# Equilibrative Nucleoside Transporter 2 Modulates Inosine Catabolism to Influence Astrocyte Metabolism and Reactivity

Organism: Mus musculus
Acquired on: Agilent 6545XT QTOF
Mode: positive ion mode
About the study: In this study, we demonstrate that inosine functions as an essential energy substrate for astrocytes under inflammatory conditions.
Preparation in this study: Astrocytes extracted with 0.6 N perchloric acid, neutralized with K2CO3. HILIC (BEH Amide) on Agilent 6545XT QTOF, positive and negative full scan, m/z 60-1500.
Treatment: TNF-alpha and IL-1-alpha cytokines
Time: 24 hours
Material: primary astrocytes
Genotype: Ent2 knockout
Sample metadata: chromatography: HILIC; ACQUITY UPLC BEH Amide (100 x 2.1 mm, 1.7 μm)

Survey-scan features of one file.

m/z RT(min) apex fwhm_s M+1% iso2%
648.378 1.30 2.8e3 2 - -
604.352 1.30 2.8e3 2 - -
316.987 1.30 2.8e3 2 - -
100.112 1.30 2.7e3 2 - -
110.071 1.30 2.7e3 6 - -
349.182 1.30 2.6e3 2 - -
393.151 1.30 2.5e3 1 - -
300.278 1.30 2.5e3 2 - -
516.300 1.30 2.1e3 2 - -
458.787 1.30 2.1e3 2 79 -
692.404 1.30 2.1e3 2 - -
213.032 1.30 1.9e3 2 - -
621.391 1.30 1.9e3 4 52 -
298.097 1.31 2.8e5 2 7 2
125.071 1.31 1.3e5 2 5 -
136.062 1.31 4.8e4 2 4 -
108.044 1.31 8.4e3 2 - -
82.065 1.31 7.4e3 2 - -
173.078 1.31 7.3e3 3 - -
119.038 1.31 6.0e3 2 - -
81.045 1.31 3.7e3 3 - -
59.060 1.31 3.2e3 5 - -
77.017 1.31 3.0e3 2 - -
82.029 1.31 1.9e3 2 - -
117.023 1.31 9.9e4 2 1 3
570.359 1.31 7.0e4 2 44 -
526.332 1.31 3.4e4 2 43 -
82.052 1.31 6.0e3 5 - -
75.001 1.31 5.0e3 2 - -
453.343 1.31 2.6e3 2 26 -
495.806 1.31 2.1e3 2 49 -
583.857 1.31 2.0e3 3 - -
636.399 1.32 9.4e4 2 52 -
614.386 1.32 9.1e4 2 49 -
658.412 1.32 8.9e4 2 60 -
592.372 1.32 8.4e4 2 51 -
680.425 1.32 7.7e4 2 61 -
702.438 1.32 6.4e4 2 62 -
548.346 1.32 5.3e4 2 44 -
724.450 1.32 4.6e4 3 66 -
746.463 1.32 3.1e4 2 65 -
111.055 1.32 2.7e4 5 5 -
504.320 1.32 2.3e4 2 38 -
768.476 1.32 2.1e4 2 73 -
790.489 1.32 1.3e4 2 75 -
482.306 1.32 1.1e4 2 41 -
518.328 1.32 1.0e4 2 74 -
503.653 1.32 9.3e3 2 62 -
488.978 1.32 9.0e3 2 - -
533.004 1.32 8.0e3 2 12 -
812.501 1.32 7.6e3 2 68 -
474.302 1.32 7.6e3 3 68 -
460.293 1.32 7.3e3 2 38 -
562.353 1.32 6.1e3 3 61 -
547.680 1.32 6.1e3 2 78 -
459.627 1.32 4.2e3 2 66 -
834.514 1.32 4.0e3 2 75 -
438.280 1.32 2.9e3 2 44 -
489.647 1.32 2.7e3 2 - -
130.159 1.32 2.7e3 4 - -
533.673 1.32 2.6e3 2 - -
606.373 1.32 2.5e3 6 - -
591.705 1.32 2.3e3 3 93 -
539.832 1.32 2.1e3 2 67 -
517.819 1.32 2.0e3 2 - -
616.862 1.32 2.0e3 2 61 -
572.834 1.32 2.0e3 2 55 -
473.793 1.32 2.0e3 2 - -
638.875 1.32 1.9e3 3 64 -
594.849 1.32 1.9e3 3 76 -
561.845 1.32 1.9e3 3 - -
577.030 1.33 3.5e3 3 16 -
253.202 1.35 2.9e3 4 16 -
175.053 1.36 6.3e3 4 7 -
628.381 1.37 1.9e3 5 54 -
226.180 1.38 1.2e4 3 15 -
174.075 1.38 6.1e3 5 - -
266.172 1.38 3.8e3 3 17 -
616.384 1.39 3.1e3 3 89 -
601.709 1.39 3.1e3 3 73 -
631.059 1.39 2.9e3 3 91 -
645.735 1.39 2.8e3 4 97 -
660.411 1.39 2.8e3 4 77 -
587.033 1.39 2.7e3 3 92 -
572.358 1.39 2.6e3 4 64 -
557.683 1.39 2.0e3 4 70 -
675.085 1.40 2.1e3 3 99 -
255.181 1.43 2.6e4 5 8 -
181.109 1.43 1.4e4 6 8 -
386.084 1.44 1.5e4 4 13 7
346.034 1.46 2.2e3 4 - -
81.045 1.46 8.9e3 6 - -
314.992 1.46 3.0e3 4 15 -
167.093 1.47 1.8e5 6 5 -
139.097 1.47 6.2e3 7 7 -
134.082 1.47 4.0e3 5 8 -
122.072 1.48 2.6e3 6 - -
100.075 1.48 2.2e3 5 - -
132.012 1.52 2.0e4 7 4 4
150.112 1.52 2.3e3 11 - -
284.994 1.52 2.1e3 8 - -
150.055 1.63 1.9e3 12 - -
108.044 1.66 2.7e3 9 - -
82.065 1.66 2.1e3 10 - -
143.081 1.66 1.9e4 8 6 -
125.071 1.66 1.4e4 8 6 -
126.055 1.66 2.4e3 9 - -
136.063 1.69 1.1e6 8 5 -
92.024 1.69 2.9e3 9 - -
119.035 1.70 3.0e4 8 5 -
109.051 1.71 4.6e3 9 - -
128.953 1.71 2.1e3 18 - -
260.185 1.72 2.7e3 11 14 -
178.134 1.74 2.2e3 8 14 -
138.066 1.76 3.0e3 11 - -
99.081 1.77 3.0e3 12 - -
197.103 1.77 2.1e3 5 - -
58.065 1.78 2.6e3 12 - -
268.103 1.79 1.2e4 11 9 -
150.112 1.79 1.9e3 8 - -
103.050 1.81 3.2e3 2 - -
112.112 1.81 4.2e3 32 10 -
115.123 1.81 2.8e3 26 - -
215.223 1.82 3.1e4 5 7 -
146.165 1.82 1.8e4 30 6 -
89.108 1.82 8.5e3 26 - -
72.081 1.82 6.3e3 29 10 -
98.096 1.82 4.4e3 27 - -
127.123 1.82 3.5e3 27 - -
84.081 1.83 2.6e4 27 4 -
158.165 1.83 2.5e4 20 7 -
227.223 1.83 2.2e4 15 10 -
129.139 1.83 1.1e4 28 10 -
203.223 1.83 9.3e3 26 10 -
141.138 1.83 3.8e3 26 8 -
86.096 1.83 2.0e3 33 - -
114.067 1.84 5.4e5 9 3 -
121.040 1.84 1.2e5 10 4 -
224.128 1.84 3.0e3 36 - -
159.028 1.85 1.1e4 4 6 -
93.044 1.85 1.0e4 10 - -
139.051 1.85 8.6e3 10 6 -
118.086 1.86 2.3e3 36 - -
112.051 1.86 2.0e3 9 - -
116.107 1.86 5.3e3 11 - -
239.015 1.86 2.2e3 9 - -
127.073 1.87 4.0e3 3 - -
94.041 1.87 2.9e3 4 - -
231.080 1.87 2.0e3 4 - -
137.047 1.88 7.7e5 3 4 -
110.035 1.88 7.9e3 3 - -
154.134 1.88 2.5e3 4 - -
246.170 1.88 2.2e3 5 15 -
154.042 1.89 1.2e4 2 6 24
200.047 1.90 2.1e4 3 7 21
88.064 2.06 3.1e3 13 - -
177.043 2.07 5.6e3 14 - -
179.040 2.07 5.1e3 14 - -
105.090 2.07 2.4e3 14 - -
287.044 2.07 1.8e3 14 - -
285.046 2.08 3.0e3 14 - -
338.050 2.08 2.3e3 16 - -
232.043 2.08 1.9e3 12 - -
283.050 2.08 1.8e3 14 - -
137.045 2.12 4.4e4 11 4 -
112.051 2.12 2.8e3 6 - -
136.062 2.13 2.8e3 12 - -
615.402 2.17 2.0e3 7 36 -
160.042 2.18 2.7e3 4 - -
217.064 2.19 1.2e5 4 5 2
100.022 2.19 4.6e4 5 4 4
146.027 2.19 2.7e4 5 5 3
186.022 2.19 2.0e4 4 6 4
172.006 2.19 1.7e4 5 6 3
99.055 2.19 1.4e4 5 - -
114.037 2.19 1.3e4 5 4 3
185.038 2.19 8.1e3 5 - -
58.995 2.19 4.4e3 6 - -
199.054 2.19 2.9e3 4 12 -
126.001 2.19 2.8e3 5 - -
105.000 2.19 2.7e3 5 - -
98.060 2.19 2.0e3 6 - -
223.068 2.19 1.9e3 5 - -
86.990 2.19 1.9e3 5 - -
203.049 2.20 1.5e5 5 5 2
201.087 2.20 2.1e4 5 7 -
225.030 2.20 1.1e4 4 6 3
138.091 2.20 2.7e3 47 - -
144.065 2.20 2.2e3 6 - -
185.074 2.21 7.9e3 7 8 61
103.054 2.21 2.7e3 6 - -
273.175 2.21 1.0e5 6 8 2
120.081 2.21 2.9e4 6 6 -
230.132 2.21 1.3e4 7 9 4
166.086 2.22 3.2e3 6 14 -
187.089 2.22 2.1e3 7 - -
232.154 2.23 4.5e3 10 13 -
153.059 2.23 1.9e3 10 - -
110.035 2.24 2.2e3 9 - -
334.052 2.25 3.1e4 4 8 6
356.034 2.25 2.7e3 4 12 -
188.070 2.26 6.4e3 7 12 -
152.057 2.26 4.3e4 9 - -
271.085 2.26 6.2e3 4 10 -
135.030 2.26 3.8e3 9 - -
159.091 2.27 3.0e3 7 14 -
110.071 2.27 2.3e3 6 - -
182.055 2.28 3.8e3 4 - -
174.038 2.30 2.8e3 9 - -
291.070 2.31 2.5e3 12 - -
357.133 2.33 4.6e3 10 14 -
86.096 2.34 2.0e4 15 5 -
282.052 2.34 4.6e3 4 9 -
260.070 2.35 2.5e4 4 7 -
300.041 2.35 3.7e3 4 - -
262.086 2.36 4.5e4 4 7 2
284.067 2.36 3.6e4 4 7 2
244.075 2.36 3.3e4 4 - -
214.017 2.36 2.9e4 4 6 2
130.050 2.36 1.9e4 4 6 -
231.043 2.36 1.5e4 4 6 4
245.060 2.36 1.4e4 4 - -
227.048 2.36 1.0e4 4 10 5
84.045 2.36 1.0e4 4 5 -
116.016 2.36 9.2e3 4 4 -
154.133 2.36 6.7e3 11 9 -
147.077 2.36 4.5e3 4 7 -
117.065 2.36 3.9e3 4 - -
133.043 2.36 3.8e3 4 - -
116.107 2.36 3.4e3 20 9 -
379.115 2.36 3.1e3 9 - -
132.102 2.36 3.0e3 10 11 -
185.038 2.36 2.2e3 5 - -
303.185 2.36 2.1e3 9 - -
223.020 2.38 2.6e3 4 - -
128.016 2.38 2.3e3 4 - -
220.118 2.39 5.9e3 4 12 -
98.096 2.40 8.1e3 29 - -
139.097 2.40 4.9e3 7 7 -
112.112 2.40 4.3e3 18 - -
139.123 2.40 3.7e3 45 - -
81.045 2.40 2.8e3 7 - -
242.099 2.40 2.1e3 4 - -
112.051 2.41 1.2e4 7 - -
146.165 2.41 8.8e3 19 - -
500.137 2.41 6.0e3 3 19 8
115.123 2.41 3.5e3 35 - -
134.081 2.43 7.4e3 7 7 -
150.077 2.43 2.0e3 6 - -
193.118 2.44 1.1e4 7 - -
189.033 2.44 5.4e3 3 - -
122.081 2.44 3.7e3 8 - -
282.119 2.44 2.5e3 6 15 -
187.071 2.46 4.6e3 4 - -
203.048 2.49 4.9e3 3 - -
85.084 2.49 2.0e3 22 - -
215.223 2.50 3.2e4 15 8 -
216.042 2.50 2.1e4 4 7 23
170.037 2.50 1.9e4 4 7 26
199.016 2.50 5.9e3 5 11 28
203.223 2.50 4.9e3 16 11 -
157.004 2.50 3.7e3 4 - -
135.068 2.50 1.9e3 5 - -
127.123 2.50 5.4e3 25 - -
260.006 2.50 2.4e3 5 - -
342.122 2.50 1.9e3 3 - -
84.081 2.51 4.4e4 21 - -
158.165 2.51 2.5e4 33 - -
89.108 2.51 1.1e4 24 5 -
141.138 2.51 6.0e3 23 - -
75.986 2.52 8.0e4 11 1 4
129.139 2.52 1.2e4 17 8 -
75.001 2.53 9.0e4 10 - -
158.117 2.53 3.7e3 9 - -
76.997 2.53 3.0e3 11 - -
86.060 2.53 2.5e3 4 - -
93.012 2.54 1.1e6 11 1 3
92.027 2.54 1.0e4 8 - -
171.076 2.54 2.9e3 3 - -
300.100 2.54 2.4e3 3 - -
227.223 2.55 3.8e4 40 9 -
85.028 2.55 5.3e3 10 - -
330.059 2.55 4.3e3 3 11 -
336.068 2.55 2.8e3 3 14 -
218.139 2.56 5.7e4 8 7 1
139.051 2.57 9.0e4 2 4 -
121.040 2.57 1.2e4 3 6 -
95.060 2.58 3.3e3 3 - -
239.106 2.59 4.3e4 2 5 2
141.065 2.59 5.9e3 3 - -
261.088 2.59 3.8e3 2 - -
75.055 2.61 2.5e4 3 - -
120.091 2.64 2.2e3 10 - -
186.087 2.65 3.9e3 4 - -
111.091 2.66 5.3e3 44 6 -
144.102 2.66 3.2e3 10 - -
118.087 2.67 9.0e5 10 4 -
260.069 2.67 8.0e3 4 9 -
187.090 2.68 7.1e3 3 8 -
224.128 2.68 4.2e3 45 - -
204.116 2.69 2.6e4 3 6 3
156.048 2.69 6.0e3 3 9 -
173.074 2.69 5.6e3 3 7 -
114.103 2.69 4.7e3 3 - -
170.129 2.69 4.5e3 3 - -
89.042 2.69 2.9e3 3 - -
90.091 2.72 8.3e3 4 5 -
273.174 2.73 2.7e4 3 9 3
523.046 2.74 2.4e3 8 16 -
773.075 2.75 2.4e3 5 18 26
84.045 2.75 2.3e3 4 - -
251.036 2.75 3.2e3 6 - -
130.050 2.76 5.6e3 4 - -
136.075 2.76 2.9e3 8 9 -
216.170 2.76 2.0e3 3 - -
74.096 2.77 4.1e3 2 - -
129.102 2.78 2.1e3 5 - -
92.028 2.79 1.3e4 2 - -
262.164 2.80 8.5e3 7 12 -
99.092 2.80 4.8e3 2 - -
138.055 2.80 3.4e3 5 - -
276.138 2.80 1.9e3 5 - -
155.118 2.81 2.7e4 2 6 -
172.145 2.81 1.3e4 2 8 -
127.086 2.81 2.1e3 2 - -
159.168 2.81 2.0e3 33 - -
72.081 2.82 1.1e4 12 - -
227.187 2.82 4.6e3 9 13 -
229.155 2.82 3.1e3 6 13 -
215.223 2.83 2.6e4 7 7 -
146.165 2.83 9.2e3 7 7 -
112.112 2.83 3.7e3 8 11 -
129.139 2.84 9.6e3 7 8 -
203.223 2.84 3.5e3 6 - -
204.123 2.85 7.8e4 2 6 -
170.129 2.85 1.5e4 2 - -
85.028 2.85 9.2e3 2 - -
169.985 2.85 4.2e3 20 - -
241.154 2.85 2.6e3 3 17 -
59.060 2.85 2.2e3 3 - -
104.108 2.88 7.0e6 4 5 -
60.081 2.88 6.4e3 4 - -
88.076 2.88 3.5e3 4 - -
148.114 2.91 1.2e4 7 - -
147.118 2.91 2.4e3 7 - -
139.051 2.93 1.9e3 5 - -
204.123 2.96 1.7e5 5 6 1
85.028 2.96 1.9e4 5 4 -
145.050 2.96 2.3e3 4 - -
118.086 2.97 5.4e3 23 8 -
227.187 2.99 7.3e3 8 12 -
239.106 3.00 1.3e4 3 6 4
277.061 3.00 2.0e3 4 - -
261.087 3.01 2.9e3 4 10 -
271.158 3.03 2.1e3 9 20 -
148.004 3.05 6.0e3 9 - -
773.075 3.05 4.7e3 5 15 24
523.046 3.05 2.8e3 6 15 19
626.079 3.05 2.7e3 3 - -
126.022 3.05 1.7e5 5 2 2
251.036 3.05 1.2e4 3 5 7
108.012 3.05 4.8e3 5 - -
501.065 3.05 4.2e3 3 10 15
200.175 3.10 1.2e4 6 10 -
157.134 3.10 7.6e3 5 10 -
114.092 3.10 4.1e3 5 8 -
260.069 3.10 3.0e3 6 - -
143.117 3.10 2.6e3 6 - -
169.985 3.10 3.4e3 5 - -
137.071 3.13 8.0e4 7 6 1
94.065 3.13 3.3e3 8 - -
112.112 3.15 1.0e4 23 - -
141.138 3.15 9.6e3 23 - -
70.065 3.15 4.9e3 13 - -
82.998 3.15 2.8e3 13 - -
138.091 3.15 2.4e3 23 - -
98.975 3.15 1.2e4 12 3 -
124.025 3.15 2.4e3 13 - -
110.096 3.15 2.0e3 22 - -
227.223 3.16 5.3e4 23 - -
98.096 3.17 1.3e4 22 - -
139.123 3.18 4.5e3 23 - -
84.045 3.18 2.8e3 5 - -
72.081 3.19 1.6e4 24 - -
155.117 3.19 7.3e3 6 10 -
111.091 3.19 3.2e3 24 - -
130.050 3.20 7.7e3 5 7 -
172.145 3.20 8.8e3 6 - -
58.065 3.20 2.1e3 14 - -
290.128 3.22 7.1e3 7 11 4
176.092 3.23 4.0e3 7 9 -
81.045 3.24 4.0e3 4 - -
116.071 3.26 8.9e4 10 4 -
89.108 3.26 2.0e4 14 4 -
84.081 3.27 8.2e4 23 4 -
158.165 3.27 4.5e4 13 8 -
115.123 3.27 5.7e3 14 - -
228.226 3.27 4.6e3 23 - -
198.197 3.27 1.9e3 23 - -
146.165 3.28 2.8e4 14 6 -
